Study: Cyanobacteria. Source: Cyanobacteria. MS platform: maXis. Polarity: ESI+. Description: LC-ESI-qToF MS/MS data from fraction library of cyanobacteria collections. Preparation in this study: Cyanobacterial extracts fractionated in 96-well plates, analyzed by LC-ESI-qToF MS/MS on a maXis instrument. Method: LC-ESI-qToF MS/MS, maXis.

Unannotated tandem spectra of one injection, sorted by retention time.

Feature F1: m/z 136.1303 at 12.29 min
93.0581	12
106.0666	19
107.0728	24
120.0801	27
121.0875	100
122.0887	12

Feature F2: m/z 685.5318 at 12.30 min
683.4308	100

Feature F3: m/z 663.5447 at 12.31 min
158.9683	12
226.9515	17
327.0753	7
362.9261	11
383.1392	45
384.1396	10
385.1457	7
439.2034	74
440.2096	21
456.8394	8
495.2646	100
496.2674	41
497.2700	9
551.3231	29
552.3368	12
607.3885	49
608.3927	28
642.5773	6

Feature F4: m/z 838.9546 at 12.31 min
158.9619	17
173.0785	100
175.1232	7
176.1417	13
226.9516	44
227.9566	7
242.9169	5
265.9597	7
362.9255	11
430.9161	10
495.8733	5
498.8966	7
566.8892	14
634.8823	6
685.4331	8
702.8635	20
770.8424	9
771.4994	9

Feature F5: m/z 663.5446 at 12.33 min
147.1190	5
158.9633	8
226.9509	12
362.9244	12
383.1371	27
384.1429	7
439.2020	47
440.2055	26
441.2165	6
495.2657	100
496.2661	44
497.2682	12
551.3296	26
552.3264	7
607.3906	37
608.3952	17
609.3971	6
661.4551	5

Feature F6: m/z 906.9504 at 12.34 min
226.9512	100
241.1803	24
243.0820	16
243.1199	21
243.9456	19
245.0987	46
265.9659	22
294.9326	26
362.9277	44
430.9162	41
498.9061	15
566.8906	48
634.8799	42
702.8597	35
770.8483	14
838.8456	14
903.5704	32
904.5746	30

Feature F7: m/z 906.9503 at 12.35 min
226.9506	100
241.1719	12
243.0775	13
245.1002	61
265.9594	17
362.9257	39
425.2617	11
430.9112	31
498.8954	14
566.8928	12
635.8723	18
685.4277	10
686.4418	10
702.8638	11
770.8488	26
838.8405	12
903.5660	18
904.5691	13

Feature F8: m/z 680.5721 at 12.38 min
226.9507	18
258.1110	10
308.0347	11
362.9376	11
426.3575	11
439.2023	53
440.2085	9
495.2654	100
496.2680	38
498.9025	12
551.3280	36
607.3958	21
614.3455	15
663.4515	100
664.4550	73
677.4183	15
678.4772	16
678.7882	10

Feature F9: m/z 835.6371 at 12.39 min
158.9653	11
173.0190	7
173.0777	95
176.1432	10
200.9513	7
226.9511	100
243.9353	7
294.9388	10
356.0788	6
362.9249	20
430.9111	22
498.9009	13
506.5424	7
566.8866	42
567.8915	10
634.8785	11
702.8647	17
771.4852	10

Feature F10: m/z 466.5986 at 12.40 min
158.9614	28
163.0381	27
210.1160	30
215.0566	40
226.9499	47
242.2836	42
265.9587	100
332.2538	29
341.7655	30
403.1596	29
409.4646	32
449.7599	29
463.2897	31
463.7755	81
464.2852	55
464.3121	87
464.5135	50
464.7880	37

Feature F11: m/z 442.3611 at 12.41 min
158.9657	61
170.9651	41
177.1126	38
185.0729	41
226.9469	41
245.1173	60
252.2115	38
275.1074	100
304.9759	42
305.1425	54
307.1443	42
315.1502	44
331.1811	37
389.7137	52
399.1981	47
399.2538	41
406.2338	61
440.3613	53

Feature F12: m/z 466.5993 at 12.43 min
129.9838	31
158.9605	46
172.1128	35
189.1418	29
215.0536	31
221.1303	28
226.9495	79
239.1447	28
242.2914	31
265.9629	54
294.9337	31
362.9369	28
397.2125	27
463.2651	50
463.7725	61
464.1873	33
464.3030	100
464.5174	29

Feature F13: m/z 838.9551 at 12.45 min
158.9631	19
226.9510	100
227.9562	17
228.9571	6
265.9693	6
275.1495	7
362.9258	33
363.9341	11
430.9107	24
431.9125	8
498.8998	15
566.8878	23
567.8945	12
634.8704	21
702.8640	24
708.4473	7
770.8448	17
771.4874	7

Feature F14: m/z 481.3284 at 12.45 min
122.0967	40
142.0218	31
151.0925	37
158.9629	32
208.8772	40
226.0481	30
226.9465	32
226.9765	29
288.9091	40
295.3435	34
414.7838	29
416.4185	29
436.4900	35
441.2968	100
474.2942	29
478.3024	35
479.3002	51
479.5042	29

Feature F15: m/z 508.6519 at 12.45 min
207.1009	40
226.9465	41
227.1234	77
254.2774	61
256.2989	40
257.2988	56
259.1245	50
270.9770	36
281.2794	44
371.1706	44
404.4224	39
438.2344	36
441.2977	71
464.4998	37
469.3271	37
485.8385	46
506.1512	37
506.5555	100

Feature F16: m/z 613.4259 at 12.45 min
122.0969	73
123.0974	62
134.9993	56
180.0853	65
199.1354	63
226.9480	94
250.9865	57
284.2640	67
357.0583	56
391.2149	84
429.2906	61
472.9128	57
521.5906	61
546.4789	100
610.9457	62
611.3377	92
611.4869	87
611.9200	77

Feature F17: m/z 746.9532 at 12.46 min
158.9650	3
179.1412	2
226.9521	5
280.9725	2
496.2531	2
613.3330	2
631.4376	2
653.3173	5
654.3581	2
655.3214	2
693.3529	5
694.3433	4
709.3789	100
710.3842	35
711.3800	21
744.4320	2
744.8276	3
745.4256	3

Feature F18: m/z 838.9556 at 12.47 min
156.9846	12
158.9622	40
173.0779	18
226.9524	100
227.9637	15
228.9502	12
294.9352	11
310.0344	10
362.9286	18
430.9149	38
498.8992	19
566.8869	37
568.8880	10
634.8726	26
702.8629	44
702.9261	12
770.8614	13
835.6272	9

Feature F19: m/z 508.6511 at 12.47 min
165.0536	31
199.0923	34
200.1052	40
226.9494	100
243.9469	32
282.3148	31
284.2941	35
305.9940	38
350.1511	32
371.1532	31
382.1957	36
421.2287	36
443.3064	39
464.5210	34
469.3231	50
492.5475	39
505.5508	49
506.5283	39

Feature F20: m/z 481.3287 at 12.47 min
141.1623	23
158.9653	26
177.1175	24
207.1495	41
209.0324	32
226.9503	45
240.2688	27
254.1423	34
256.9733	34
258.2827	24
275.0933	24
328.3475	24
345.3903	44
441.2960	100
442.3011	68
472.4887	34
478.2835	25
479.1991	24

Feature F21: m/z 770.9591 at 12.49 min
108.0780	11
158.9647	22
226.9505	100
227.9518	7
265.9692	11
266.9598	6
294.9424	8
356.0287	6
362.9257	29
422.0897	6
430.9147	37
498.9009	38
499.8922	8
566.8866	17
634.8754	23
635.8785	10
742.0485	6
767.5237	7

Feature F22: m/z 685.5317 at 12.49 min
158.9647	16
184.1020	7
216.9229	8
226.9496	19
287.0081	7
294.9464	7
297.2821	8
320.8658	9
337.9316	7
362.9325	18
546.4837	9
560.3813	7
634.8803	7
682.4029	8
682.6419	9
683.2639	8
683.4336	100
683.6611	7

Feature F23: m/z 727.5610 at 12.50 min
216.9222	8
226.9514	24
284.9118	8
325.0567	8
363.9226	8
364.9444	9
430.9536	9
523.2458	9
536.8282	10
542.9357	10
628.5001	8
657.3626	11
685.4366	100
686.4340	39
687.4440	19
720.8301	8
723.5198	8
725.4496	12

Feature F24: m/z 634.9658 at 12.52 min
155.0901	13
158.9855	35
226.9836	98
227.9904	15
294.9801	12
301.0377	9
362.9770	100
363.9781	13
401.9896	14
430.9729	94
466.2631	11
498.9682	19
499.9912	9
551.9235	10
566.9627	17
569.3877	25
600.9453	11
634.9583	13

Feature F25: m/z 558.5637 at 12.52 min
90.9936	9
107.9801	9
140.8938	8
158.9876	9
183.8201	7
186.0853	8
216.9435	7
226.9800	12
227.0862	9
227.9834	7
294.9951	8
298.2510	7
352.9614	7
354.9456	15
362.9738	10
420.9411	11
523.3648	9
558.5623	100
